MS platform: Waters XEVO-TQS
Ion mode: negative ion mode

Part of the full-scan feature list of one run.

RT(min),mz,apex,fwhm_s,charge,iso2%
13.22,197.244,7.1e5,47,-,-
13.22,168.051,4.0e5,21,-,-
13.26,179.062,1.0e6,8,-,-
13.26,304.988,5.2e5,24,-,-
13.26,208.896,4.7e5,24,-,-
13.31,175.157,1.5e6,13,-,-
13.31,232.519,1.3e6,16,-,-
13.31,195.068,1.2e6,58,-,-
13.31,96.665,1.0e6,13,-,-
13.31,173.364,8.8e5,37,-,-
13.31,73.296,6.6e5,18,-,-
13.31,235.016,4.7e5,42,-,-
13.35,173.300,1.4e6,18,-,-
13.35,336.932,1.2e6,24,-,-
13.35,119.009,1.1e6,24,-,-
13.35,197.116,1.1e6,18,-,-
13.35,255.182,9.8e5,16,-,-
13.35,200.958,9.2e5,16,-,-
13.35,65.741,7.6e5,26,-,-
13.35,158.832,6.8e5,18,-,-
13.35,154.414,4.6e5,24,-,-
13.35,200.894,3.9e5,18,-,-
13.39,167.218,1.6e6,26,-,-
13.39,167.154,1.6e6,13,-,-
13.39,164.850,1.5e6,21,-,-
13.39,256.975,5.0e5,24,-,-
13.44,94.872,2.8e6,32,-,-
13.44,174.773,1.6e6,24,-,-
13.44,140.713,1.1e6,16,-,-
13.44,116.512,1.1e6,24,-,-
13.44,191.034,8.2e5,18,-,-
13.44,174.645,7.7e5,26,-,-
13.44,336.356,6.8e5,18,-,-
13.44,336.612,3.9e5,18,-,-
13.48,173.813,1.0e6,21,-,-
13.48,61.899,9.2e5,24,-,-
13.53,232.903,1.3e6,63,-,-
13.53,154.542,1.2e6,21,-,-
13.53,173.749,1.1e6,13,-,-
13.53,165.234,9.8e5,11,-,-
13.53,286.743,9.0e5,18,-,-
13.53,174.709,7.5e5,21,-,-
13.53,258.639,5.1e5,26,-,-
13.53,198.653,4.4e5,21,-,-
13.57,117.153,2.1e6,26,-,-
13.57,232.583,2.1e6,16,-,-
13.57,216.707,1.5e6,32,-,-
13.57,194.812,1.4e6,21,-,-
13.57,174.901,1.4e6,21,-,-
13.57,174.965,1.3e6,66,-,-
13.57,194.684,1.2e6,37,-,-
13.57,232.775,1.1e6,18,-,-
13.57,137.192,9.0e5,16,-,-
13.57,234.952,7.3e5,13,-,-
13.57,191.162,6.4e5,34,-,-
13.57,220.676,5.8e5,18,-,-
13.57,60.107,4.9e5,16,-,-
13.61,172.788,3.7e6,11,-,-
13.61,95.256,2.0e6,18,-,-
13.61,174.069,1.1e6,21,-,-
13.61,233.031,1.1e6,24,-,-
13.61,175.221,8.3e5,50,-,-
13.61,155.374,7.7e5,26,-,-
13.61,255.054,6.4e5,32,-,-
13.61,141.353,6.2e5,29,-,-
13.61,210.817,6.1e5,18,-,-
13.61,195.196,6.1e5,32,-,-
13.61,138.985,5.2e5,26,-,-
13.66,217.219,1.5e6,13,-,-
13.66,156.911,8.7e5,16,-,-
13.66,336.868,8.7e5,21,-,-
13.66,232.711,8.1e5,47,-,-
13.66,116.448,8.0e5,37,-,-
13.66,156.847,7.1e5,32,-,-
13.66,194.363,7.0e5,18,-,-
13.66,195.580,5.6e5,32,-,-
13.66,140.521,5.0e5,18,-,-
13.66,469.121,4.1e5,21,-,-
13.70,117.025,3.5e6,11,-,-
13.70,94.680,2.2e6,29,-,-
13.70,94.936,2.1e6,61,-,-
13.70,172.724,2.0e6,24,-,-
13.70,132.710,1.4e6,16,-,-
13.70,217.091,1.2e6,87,-,-
13.70,197.180,1.2e6,11,-,-
13.70,174.581,8.8e5,37,-,-
13.70,254.862,5.2e5,18,-,-
13.70,232.455,4.8e5,18,-,-
13.75,216.835,1.5e6,40,-,-
13.75,119.073,1.2e6,16,-,-
13.75,117.409,8.7e5,13,-,-
13.75,106.141,6.8e5,18,-,-
13.75,197.244,6.2e5,16,-,-
13.79,95.064,2.6e6,21,-,-
13.79,173.236,2.0e6,16,-,-
13.79,61.963,9.9e5,21,-,-
13.79,135.079,3.7e5,18,-,-
13.83,216.899,1.4e6,18,-,-
13.83,217.283,1.2e6,53,-,-
13.83,154.734,1.2e6,24,-,-
